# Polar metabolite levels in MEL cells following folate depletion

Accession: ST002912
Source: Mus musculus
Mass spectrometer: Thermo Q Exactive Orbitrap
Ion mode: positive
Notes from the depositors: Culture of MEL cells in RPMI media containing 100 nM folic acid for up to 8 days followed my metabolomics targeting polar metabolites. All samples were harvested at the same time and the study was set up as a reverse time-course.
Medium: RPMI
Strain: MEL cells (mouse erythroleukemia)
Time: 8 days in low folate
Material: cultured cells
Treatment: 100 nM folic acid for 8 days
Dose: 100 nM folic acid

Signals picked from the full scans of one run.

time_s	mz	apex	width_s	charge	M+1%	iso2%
118	469.311	3.4e5	13	-	-	-
118	380.191	2.7e5	7	-	-	-
118	360.201	2.0e5	11	-	-	-
118	496.805	6.3e4	16	-	-	-
119	163.133	7.7e5	10	-	-	-
119	560.327	4.8e5	9	-	-	-
119	296.243	2.9e5	6	-	-	-
119	314.217	2.8e5	6	-	-	-
119	692.405	2.6e5	13	-	-	-
119	743.541	2.4e5	6	-	-	-
119	213.185	2.0e5	7	-	-	-
119	302.305	2.0e5	16	-	-	-
119	195.174	1.7e5	7	-	-	-
119	822.634	1.7e5	6	-	-	-
119	318.191	1.4e5	16	-	-	-
119	258.242	1.3e5	10	-	-	-
119	330.227	1.3e5	10	-	-	-
119	267.143	1.3e5	3	-	-	-
119	258.279	1.2e5	6	-	-	-
119	312.216	1.2e5	6	-	-	-
119	342.248	1.1e5	6	-	-	-
119	421.760	1.0e5	9	-	-	-
119	292.175	1.0e5	4	-	-	-
119	286.201	9.7e4	10	-	-	-
119	404.264	9.7e4	6	-	-	-
119	376.196	9.6e4	4	-	-	-
119	365.301	1.7e5	12	-	-	-
121	225.196	6.8e5	13	-	-	-
121	204.105	5.7e5	6	-	-	-
121	284.170	5.1e5	5	-	-	-
121	604.353	4.5e5	12	-	-	-
121	454.292	4.2e5	18	-	-	-
121	212.201	3.7e5	9	-	-	-
121	760.655	2.5e5	20	-	-	-
121	324.165	2.3e5	6	-	-	-
121	288.216	2.2e5	7	-	-	-
121	281.195	2.1e5	6	-	-	-
121	306.191	1.9e5	8	-	-	-
121	778.572	1.8e5	6	-	-	-
121	358.243	1.8e5	7	-	-	-
